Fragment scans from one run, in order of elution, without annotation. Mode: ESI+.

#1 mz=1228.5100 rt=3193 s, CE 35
692.6538 (18), 1059.8291 (44), 1130.7253 (100), 1133.6575 (73), 1156.7157 (7), 1208.7407 (76), 1209.7987 (84)

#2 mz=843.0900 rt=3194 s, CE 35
438.1533 (32), 531.4597 (14), 595.4916 (10), 647.2658 (38), 681.8271 (31), 688.4141 (60), 710.5832 (46), 743.2909 (100), 746.9252 (30), 752.4074 (62), 755.1662 (27), 786.9511 (38), 823.9601 (63)

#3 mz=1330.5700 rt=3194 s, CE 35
469.4804 (41), 635.5272 (37), 667.4816 (48), 745.1433 (5), 786.5734 (27), 842.8135 (6), 923.8058 (16), 1091.8969 (13), 1116.0864 (39), 1142.3286 (59), 1228.5571 (89), 1241.4742 (84), 1291.3339 (31), 1296.4121 (11), 1311.1741 (18), 1311.8655 (100), 1313.7153 (23), 1315.3643 (28)

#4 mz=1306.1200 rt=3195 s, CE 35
481.5513 (24), 851.2987 (16), 921.2153 (37), 958.9097 (17), 1041.3176 (12), 1133.1746 (40), 1156.5837 (24), 1163.6333 (29), 1211.4360 (33), 1242.1461 (62), 1262.3829 (13), 1270.0811 (18), 1284.0302 (100)

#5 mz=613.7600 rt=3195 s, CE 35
357.2870 (20), 403.1708 (14), 441.1275 (17), 471.2571 (19), 484.3171 (34), 487.3287 (16), 500.2795 (22), 529.6340 (30), 535.1819 (16), 539.3937 (41), 556.2525 (41), 569.6027 (16), 578.4549 (14), 583.2781 (100), 595.4020 (43), 596.0394 (79), 596.7393 (39), 604.7056 (46)

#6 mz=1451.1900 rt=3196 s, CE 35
544.6047 (7), 809.0248 (7), 973.7416 (18), 1127.8411 (18), 1183.1577 (9), 1257.3599 (12), 1294.1019 (27), 1295.7740 (15), 1351.4771 (46), 1378.6586 (27), 1387.4419 (37), 1388.0747 (20), 1395.7737 (84), 1400.9916 (46), 1413.8102 (100), 1422.9409 (16), 1424.4098 (13), 1426.4501 (60)

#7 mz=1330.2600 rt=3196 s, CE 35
581.0997 (22), 584.3658 (13), 635.3110 (30), 723.2782 (38), 741.3950 (38), 873.3496 (24), 908.4373 (9), 1044.9146 (6), 1268.7698 (64), 1286.3286 (52), 1292.3508 (32), 1294.0277 (100), 1312.1338 (46)

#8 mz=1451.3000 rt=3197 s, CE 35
963.6865 (38), 1173.8186 (15), 1214.1377 (6), 1245.2932 (10), 1307.2645 (13), 1343.7128 (35), 1344.8477 (10), 1348.8160 (100), 1360.4198 (20), 1405.1754 (22), 1406.2144 (23), 1433.7533 (9)

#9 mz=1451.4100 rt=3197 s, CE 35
756.4839 (83), 783.9872 (46), 790.7332 (42), 819.6894 (100), 823.4534 (50), 1236.9904 (38), 1290.9812 (60), 1401.8938 (25)

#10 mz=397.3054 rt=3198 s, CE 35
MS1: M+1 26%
240.2725 (4), 244.1247 (4), 258.1283 (7), 362.3631 (34), 380.3489 (100)

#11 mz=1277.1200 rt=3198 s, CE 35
395.2599 (18), 775.2102 (15), 887.3990 (33), 952.1636 (42), 997.4844 (26), 1041.5884 (38), 1139.6353 (75), 1201.0312 (22), 1227.2522 (46), 1232.2883 (43), 1248.4690 (76), 1259.5286 (100)

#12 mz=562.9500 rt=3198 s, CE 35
268.0291 (4), 369.3120 (6), 430.4646 (100), 451.4907 (6), 471.5104 (8), 491.1598 (7), 527.3126 (17), 532.1329 (15), 544.3692 (24), 545.2540 (13)

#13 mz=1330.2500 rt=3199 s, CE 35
523.4567 (19), 837.4591 (9), 1090.3462 (52), 1156.5022 (29), 1180.4578 (19), 1216.9852 (11), 1240.9497 (17), 1241.6353 (13), 1293.4918 (12), 1305.7769 (100), 1311.1262 (27), 1313.1252 (13)

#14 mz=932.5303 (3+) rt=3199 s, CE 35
742.5820 (21), 817.7722 (15), 823.1624 (18), 850.8141 (27), 893.1988 (100), 1027.3561 (54), 1151.7325 (21), 1177.8768 (87), 1282.9591 (83), 1856.3671 (34), 1899.8221 (56), 1943.7942 (15), 1945.0603 (29), 1949.5763 (35), 1955.1591 (18), 1970.0663 (17), 1975.3007 (46), 1983.8191 (42)

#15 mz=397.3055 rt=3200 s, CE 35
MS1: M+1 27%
240.1704 (8), 258.3040 (4), 362.4272 (44), 380.3159 (100)

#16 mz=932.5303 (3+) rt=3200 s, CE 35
855.5035 (15), 1849.2297 (33), 1858.4374 (12), 1863.0193 (14), 1909.0457 (100), 1926.6965 (25), 1929.2604 (26), 1931.6013 (8), 1939.7872 (14), 1948.7328 (14), 1953.4281 (26), 1958.7545 (12), 1960.9408 (29), 1979.2874 (13), 1993.6360 (10), 1994.3337 (16), 1995.8049 (12), 1999.5540 (29)

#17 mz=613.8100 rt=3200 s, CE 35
234.8232 (61), 312.1940 (14), 387.3171 (48), 426.7993 (40), 430.4055 (54), 451.0063 (79), 461.8055 (61), 542.7224 (21), 550.3439 (34), 554.3894 (43), 577.0869 (11), 595.5587 (100)

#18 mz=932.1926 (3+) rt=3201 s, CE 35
822.3214 (9), 850.9216 (9), 855.3759 (8), 893.0976 (47), 1027.1111 (14), 1151.9543 (13), 1177.5916 (30), 1282.7388 (43), 1904.3976 (13), 1935.1390 (37), 1940.5656 (7), 1948.7023 (41), 1951.4567 (78), 1959.0695 (100), 1971.3337 (12), 1979.4186 (27), 1984.7921 (8), 1986.7203 (14)

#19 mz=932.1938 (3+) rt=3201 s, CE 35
576.2949 (9), 730.8086 (8), 742.4198 (8), 765.8135 (14), 822.4652 (26), 846.2894 (9), 850.9440 (22), 855.4687 (17), 893.3167 (100), 898.7434 (16), 1027.3544 (41), 1094.6921 (13), 1151.8011 (21), 1177.9358 (71), 1282.9697 (88), 1964.8010 (10), 1972.2649 (8), 1978.4974 (25)

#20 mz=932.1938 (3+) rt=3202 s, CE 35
1774.8202 (8), 1870.2723 (9), 1896.8113 (15), 1903.2313 (6), 1914.4451 (17), 1938.0370 (5), 1939.2753 (33), 1945.9288 (12), 1968.3479 (7), 1970.2288 (10), 1973.9156 (100), 1983.3757 (29), 1986.1327 (4), 1992.7590 (9)

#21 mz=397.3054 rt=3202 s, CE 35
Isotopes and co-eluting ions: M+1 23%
227.2519 (5), 245.2310 (17), 275.2721 (5), 346.3857 (6), 363.3888 (44), 364.4060 (11), 381.3502 (100), 382.3656 (30)

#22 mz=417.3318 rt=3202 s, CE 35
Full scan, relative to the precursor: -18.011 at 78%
295.1678 (6), 381.2951 (5), 399.3277 (100)

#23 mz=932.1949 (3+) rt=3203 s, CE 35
822.3264 (14), 893.0890 (14), 1027.0110 (10), 1282.5529 (14), 1859.5533 (10), 1889.1647 (25), 1907.9454 (28), 1916.0043 (14), 1925.8097 (100), 1938.5471 (9), 1955.6633 (8), 1970.0167 (10), 1974.4794 (70), 1978.0116 (15), 1979.1154 (9), 1983.0712 (17), 1984.2194 (26), 1985.4255 (61)

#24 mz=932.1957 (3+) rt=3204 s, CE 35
742.3580 (11), 822.3740 (20), 851.0244 (36), 855.5317 (16), 893.2048 (85), 898.6083 (15), 949.0978 (10), 1027.3466 (54), 1094.7338 (18), 1151.8075 (18), 1177.8446 (94), 1282.8839 (100), 1915.4899 (17), 1935.6984 (19), 1966.7482 (25), 1969.5658 (29), 1982.7571 (10), 1992.7731 (20)

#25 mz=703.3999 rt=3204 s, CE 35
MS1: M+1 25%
457.3583 (24), 487.3497 (24), 505.3184 (5), 523.4127 (10), 667.4409 (24), 685.3623 (100)

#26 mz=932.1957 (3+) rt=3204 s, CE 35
1175.8118 (4), 1824.1229 (9), 1861.8224 (6), 1881.3844 (12), 1884.8699 (15), 1910.8019 (5), 1913.6311 (4), 1934.9276 (14), 1942.9475 (44), 1944.1633 (100), 1951.2566 (88), 1960.2482 (6), 1968.3977 (16), 1978.7898 (16), 1979.6288 (9), 1993.4778 (4), 1996.9191 (11), 1999.0667 (42)

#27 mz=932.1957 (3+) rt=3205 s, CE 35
742.3972 (10), 766.1277 (12), 822.6190 (27), 851.0978 (22), 855.9147 (13), 893.4874 (100), 898.5849 (8), 899.6342 (6), 1027.4186 (45), 1094.7761 (8), 1095.8701 (7), 1151.7595 (15), 1177.9624 (50), 1178.7435 (12), 1283.0820 (46), 1283.7451 (15), 1334.6539 (7), 1993.2433 (7)

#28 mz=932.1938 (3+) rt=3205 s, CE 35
1118.8003 (12), 1139.2123 (12), 1151.9010 (12), 1805.8469 (17), 1853.1876 (16), 1871.5802 (17), 1873.0250 (25), 1874.1174 (58), 1874.7325 (32), 1879.2426 (16), 1919.1019 (31), 1923.4923 (14), 1937.5485 (32), 1941.1522 (58), 1946.2291 (24), 1959.4767 (16), 1977.4930 (33), 1992.4410 (100)

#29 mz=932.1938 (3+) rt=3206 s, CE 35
742.4587 (11), 822.3726 (11), 823.1323 (12), 851.0220 (17), 855.8184 (14), 893.5001 (100), 898.6132 (14), 1027.3169 (50), 1094.7871 (14), 1151.8678 (13), 1177.9490 (56), 1178.8093 (11), 1282.7136 (15), 1283.3367 (58), 1897.9675 (10), 1950.9011 (19), 1974.6180 (18), 1990.3269 (37)

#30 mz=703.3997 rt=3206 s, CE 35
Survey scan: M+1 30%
457.3884 (28), 487.4399 (25), 523.3373 (7), 541.4556 (5), 667.4108 (24), 685.4475 (100)

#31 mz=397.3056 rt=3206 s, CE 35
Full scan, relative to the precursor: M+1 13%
227.2620 (6), 245.2220 (22), 275.2209 (6), 346.1806 (6), 363.3594 (48), 364.3914 (9), 381.3324 (100), 382.3823 (29)

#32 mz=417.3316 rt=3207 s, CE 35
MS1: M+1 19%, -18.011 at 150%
295.2279 (6), 381.3467 (6), 399.3627 (100)

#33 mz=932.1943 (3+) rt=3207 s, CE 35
742.4217 (10), 822.5685 (27), 851.0207 (14), 855.7734 (17), 893.4268 (100), 898.7717 (12), 948.9096 (8), 1027.3267 (39), 1094.7598 (12), 1151.8091 (12), 1152.7513 (7), 1177.9795 (55), 1282.7019 (26), 1283.3689 (54), 1334.5221 (8), 1953.7546 (7), 1989.2220 (11), 1999.3002 (10)

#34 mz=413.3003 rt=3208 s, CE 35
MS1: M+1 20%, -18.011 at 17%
182.1407 (7), 211.0622 (64), 229.1574 (32), 359.2952 (24), 377.3222 (40), 395.3123 (100)

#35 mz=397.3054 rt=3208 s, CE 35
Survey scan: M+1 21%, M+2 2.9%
227.1256 (6), 245.2528 (19), 257.1790 (4), 275.2190 (6), 346.2660 (6), 363.3391 (45), 364.3869 (12), 381.3776 (100), 382.3464 (31)

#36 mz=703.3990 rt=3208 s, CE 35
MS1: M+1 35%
457.4392 (26), 487.4688 (22), 505.4001 (4), 523.3891 (8), 541.4632 (5), 667.4794 (17), 685.4482 (100)

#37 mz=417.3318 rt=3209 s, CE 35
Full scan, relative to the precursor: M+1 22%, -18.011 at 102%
295.0977 (6), 381.3170 (6), 399.3364 (100)

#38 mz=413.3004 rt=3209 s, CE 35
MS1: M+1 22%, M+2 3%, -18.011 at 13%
182.0199 (10), 211.1494 (60), 229.0871 (30), 359.2401 (21), 377.2681 (35), 395.2581 (100)

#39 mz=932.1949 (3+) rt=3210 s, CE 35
742.4796 (9), 823.1397 (23), 851.2490 (15), 852.0768 (11), 856.2812 (10), 893.8480 (100), 899.5818 (9), 1027.5511 (21), 1028.3868 (22), 1095.6776 (9), 1152.9138 (11), 1178.0034 (15), 1178.7335 (62), 1283.6776 (87), 1878.5709 (20), 1948.6715 (21), 1992.9677 (12), 1997.0785 (10)

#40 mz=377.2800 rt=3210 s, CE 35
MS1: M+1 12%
225.2481 (4), 243.2173 (6), 253.2323 (12), 324.3645 (6), 341.4199 (5), 342.3693 (22), 359.2637 (100), 360.3716 (59)

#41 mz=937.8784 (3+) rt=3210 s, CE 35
1889.4293 (9), 1935.4397 (4), 1940.2145 (34), 1954.9518 (19), 1967.6370 (100), 1969.7639 (23), 1977.6212 (4), 1984.9708 (10), 1989.6482 (18), 1997.6779 (5)

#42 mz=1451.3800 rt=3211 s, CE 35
392.4077 (13), 673.5061 (30), 1284.5148 (100)

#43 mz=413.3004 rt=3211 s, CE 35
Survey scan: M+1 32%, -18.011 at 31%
182.1851 (8), 211.1092 (69), 229.0696 (37), 359.3373 (27), 377.3224 (47), 395.2680 (100)

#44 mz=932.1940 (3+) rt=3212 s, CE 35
766.1833 (10), 822.8228 (15), 851.2729 (11), 856.0107 (13), 893.9622 (100), 1027.9503 (44), 1153.7944 (9), 1178.1218 (17), 1178.7819 (31), 1283.0836 (8), 1283.8407 (67), 1836.5057 (8), 1930.2208 (66), 1941.4340 (10), 1966.3468 (11), 1987.3549 (12), 1991.6500 (73), 1996.8817 (12)

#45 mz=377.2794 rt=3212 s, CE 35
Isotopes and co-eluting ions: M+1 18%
225.0903 (6), 243.2226 (5), 253.1641 (10), 288.2381 (4), 324.3239 (9), 342.3244 (23), 359.3121 (100), 360.4209 (55)

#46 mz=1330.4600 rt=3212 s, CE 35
616.2341 (32), 954.8921 (20), 1007.6998 (19), 1073.4839 (20), 1076.9268 (23), 1110.6919 (21), 1129.0026 (64), 1173.5107 (33), 1180.1724 (19), 1235.7076 (56), 1240.7155 (20), 1263.7065 (23), 1270.9998 (25), 1302.1962 (19), 1305.8767 (100), 1309.0342 (51), 1311.9342 (29), 1317.8134 (64)

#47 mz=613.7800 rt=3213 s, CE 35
308.0505 (20), 351.1630 (28), 417.2102 (85), 467.1664 (55), 473.2082 (37), 482.4359 (28), 493.3234 (17), 525.9075 (17), 532.7717 (29), 539.4119 (19), 543.5764 (16), 571.4513 (36), 578.3386 (32), 586.2361 (30), 595.1783 (100), 595.8657 (26), 596.6036 (77), 604.7781 (17)

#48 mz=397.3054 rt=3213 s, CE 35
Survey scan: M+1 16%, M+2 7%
361.3257 (22), 379.3153 (100)

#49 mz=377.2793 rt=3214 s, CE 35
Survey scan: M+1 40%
243.2630 (7), 253.2430 (14), 288.2595 (5), 342.3181 (22), 359.2700 (100), 360.3628 (51)

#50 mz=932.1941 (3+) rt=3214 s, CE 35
822.5838 (12), 823.3550 (10), 851.2222 (10), 856.2115 (15), 884.4461 (8), 893.8692 (100), 898.6387 (8), 949.5275 (10), 1027.2609 (9), 1028.0588 (29), 1152.8262 (12), 1178.5962 (53), 1283.7623 (65), 1335.6257 (7), 1928.0555 (11), 1942.5670 (10), 1982.3964 (14), 1993.9130 (8)

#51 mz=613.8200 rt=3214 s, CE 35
324.7286 (24), 347.0043 (26), 385.1334 (53), 400.3491 (27), 417.1555 (92), 458.4267 (21), 481.5037 (26), 514.4794 (40), 515.4344 (20), 539.3125 (40), 545.1923 (66), 576.0632 (22), 577.0750 (37), 585.3973 (73), 586.4561 (45), 590.0091 (46), 595.3531 (74), 596.5179 (100)

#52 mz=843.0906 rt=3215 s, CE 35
398.1606 (43), 442.7972 (15), 452.2459 (33), 453.2798 (11), 562.3090 (20), 651.6171 (20), 669.7155 (12), 711.5850 (19), 747.3477 (23), 751.6934 (9), 768.3188 (21), 770.5638 (16), 785.4014 (47), 804.6818 (12), 822.7703 (83), 824.5195 (19), 825.5049 (61), 832.4053 (100)

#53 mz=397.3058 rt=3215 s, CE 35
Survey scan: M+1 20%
361.2856 (23), 379.3374 (100), 380.3545 (7)

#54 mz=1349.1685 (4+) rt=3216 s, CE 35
1331.9052 (9), 1453.4546 (14), 1514.3575 (12), 1652.6522 (11), 1877.0316 (12), 1879.8546 (9), 1930.7517 (58), 1936.9894 (10), 1943.6786 (9), 1957.4220 (18), 1972.9733 (12), 1974.4250 (14), 1978.0775 (25), 1981.0697 (100), 1983.4032 (26), 1986.5453 (30), 1992.3054 (40), 1993.8879 (15)

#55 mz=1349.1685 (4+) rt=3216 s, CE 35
1315.4897 (4), 1550.1921 (6), 1843.3109 (58), 1917.2162 (7), 1952.9070 (5), 1955.3634 (6), 1956.6003 (31), 1974.7343 (15), 1976.8250 (22), 1981.1166 (16), 1982.7430 (9), 1984.1342 (100), 1993.9813 (8), 1995.1853 (4), 1997.0280 (8)

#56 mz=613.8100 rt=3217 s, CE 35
352.2871 (20), 387.3562 (41), 408.8674 (21), 462.7343 (32), 469.4442 (17), 501.4918 (37), 502.3962 (36), 521.7379 (48), 559.3903 (35), 566.4396 (26), 576.8540 (22), 578.0480 (21), 581.8981 (27), 584.4764 (27), 590.6638 (100), 595.3698 (37), 596.2676 (72), 605.1176 (28)

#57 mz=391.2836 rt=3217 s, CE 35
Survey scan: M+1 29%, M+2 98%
357.2521 (18), 375.2751 (100)

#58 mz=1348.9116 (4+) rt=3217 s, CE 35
1269.1101 (14), 1316.0261 (16), 1320.7192 (12), 1422.2860 (16), 1453.4999 (27), 1454.2155 (13), 1491.0399 (17), 1514.7350 (36), 1652.6858 (19), 1701.4976 (13), 1706.2921 (13), 1929.2562 (17), 1974.8621 (41), 1976.9950 (100), 1981.5040 (60), 1988.0232 (35), 1988.9503 (34), 1991.0123 (11)

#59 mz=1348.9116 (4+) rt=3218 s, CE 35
1244.2158 (9), 1275.5906 (8), 1453.7323 (16), 1514.3649 (9), 1652.1447 (9), 1889.8352 (9), 1904.9501 (16), 1961.9636 (20), 1966.3391 (29), 1967.6692 (15), 1972.6244 (17), 1975.7024 (13), 1981.3158 (8), 1982.4701 (12), 1983.1171 (15), 1987.6428 (47), 1989.5558 (20), 1995.3683 (100)

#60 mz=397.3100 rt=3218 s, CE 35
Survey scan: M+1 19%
361.4034 (23), 362.4379 (4), 379.3261 (100), 380.3416 (11)

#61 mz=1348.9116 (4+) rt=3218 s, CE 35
1865.1608 (5), 1931.1571 (5), 1962.1654 (41), 1994.7904 (100), 1995.5846 (11), 1998.5612 (26), 1999.3738 (4)

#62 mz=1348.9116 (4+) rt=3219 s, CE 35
1325.1495 (16), 1454.3274 (14), 1802.2037 (14), 1826.6552 (35), 1846.0251 (17), 1848.1708 (38), 1921.1498 (45), 1931.1672 (100), 1932.5079 (16), 1943.9445 (40), 1948.5638 (79), 1950.2371 (29), 1954.0817 (15), 1958.1725 (32), 1968.1547 (61), 1979.3207 (31), 1980.3075 (40), 1992.0641 (15)

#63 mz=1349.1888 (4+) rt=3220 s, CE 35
1315.9905 (21), 1453.3187 (16), 1514.5479 (19), 1806.3606 (32), 1847.6715 (18), 1870.8868 (52), 1894.2830 (43), 1897.7761 (21), 1932.0985 (15), 1955.2203 (17), 1958.1394 (17), 1960.9554 (22), 1965.3235 (100), 1969.2629 (28), 1979.9384 (16), 1981.2507 (69), 1991.2919 (24), 1993.1024 (31)

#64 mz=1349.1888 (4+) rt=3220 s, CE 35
852.3501 (5), 1244.6459 (10), 1316.0160 (14), 1444.8318 (8), 1453.2101 (9), 1453.9415 (17), 1485.1951 (7), 1508.8339 (7), 1514.7391 (10), 1701.7672 (6), 1860.8616 (9), 1947.0868 (6), 1959.0353 (26), 1966.5870 (7), 1967.2699 (8), 1970.7733 (100), 1994.3601 (34), 1996.8593 (44)

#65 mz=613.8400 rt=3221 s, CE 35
314.2294 (14), 321.0630 (13), 373.4121 (22), 385.1348 (85), 387.2565 (20), 414.9487 (14), 417.1074 (80), 451.3184 (13), 453.1072 (14), 465.9380 (14), 521.1679 (23), 547.3483 (13), 566.9994 (35), 577.5883 (20), 586.7886 (32), 595.2658 (87), 596.5337 (100), 597.4385 (20)

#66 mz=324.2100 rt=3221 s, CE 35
268.1725 (100)

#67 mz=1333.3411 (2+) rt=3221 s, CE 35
1838.6086 (6), 1845.1135 (15), 1905.4626 (25), 1908.8220 (7), 1911.5616 (6), 1913.6570 (26), 1919.5695 (13), 1924.5792 (6), 1932.5197 (10), 1933.7825 (16), 1961.5507 (100), 1963.8632 (55), 1967.5599 (8), 1972.4836 (28), 1975.9344 (74), 1978.9369 (10), 1980.0812 (22), 1997.9198 (18)

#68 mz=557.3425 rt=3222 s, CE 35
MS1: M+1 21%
473.4158 (23), 503.3671 (19), 521.4161 (22), 539.4481 (100)

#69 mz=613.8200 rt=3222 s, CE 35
303.0347 (46), 315.0765 (10), 340.9592 (46), 373.4567 (22), 385.2260 (100), 389.3323 (8), 417.1437 (67), 425.4888 (15), 439.2613 (18), 449.4553 (20), 454.2899 (6), 535.1523 (16), 550.5349 (46), 555.0804 (20), 577.1702 (10), 582.4434 (12), 595.8450 (22), 599.3368 (17)

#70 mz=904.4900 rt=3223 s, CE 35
253.1759 (13), 532.5447 (5), 566.1897 (5), 613.6230 (7), 681.8666 (13), 696.2946 (18), 762.8941 (8), 767.6280 (5), 805.4587 (5), 843.4224 (39), 846.6365 (12), 854.0807 (4), 865.7776 (94), 866.8125 (8), 869.7275 (16), 871.9882 (14), 876.6926 (5), 883.1058 (100)

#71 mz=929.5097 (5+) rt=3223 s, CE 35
890.7131 (43), 908.2109 (19), 972.5334 (22), 1032.5649 (89), 1085.1863 (32), 1113.3892 (29), 1820.3870 (60), 1847.1902 (99), 1891.5168 (100), 1931.4188 (57), 1960.6282 (40), 1962.2169 (21), 1966.8660 (51), 1972.8719 (80), 1974.7917 (91), 1982.1620 (27), 1993.7917 (44), 1994.8342 (29)

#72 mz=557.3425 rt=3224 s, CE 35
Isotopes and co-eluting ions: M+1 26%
473.4427 (29), 503.3569 (23), 521.3224 (21), 539.3410 (100)

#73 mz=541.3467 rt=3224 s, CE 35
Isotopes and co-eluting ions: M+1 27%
457.4203 (20), 487.5136 (14), 505.2400 (14), 523.3347 (100)

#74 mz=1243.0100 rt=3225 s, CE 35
572.6875 (20), 948.0583 (10), 1052.7695 (29), 1071.8474 (52), 1153.2694 (37), 1188.5200 (20), 1212.2651 (16), 1214.8358 (100), 1216.4814 (14), 1219.7207 (12), 1224.6810 (8)

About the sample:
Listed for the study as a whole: food metagenome, blank sample
MS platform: LTQ-FT (Thermo Fisher Scientific)
Sample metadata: organism: food metagenome; food: Bread
Data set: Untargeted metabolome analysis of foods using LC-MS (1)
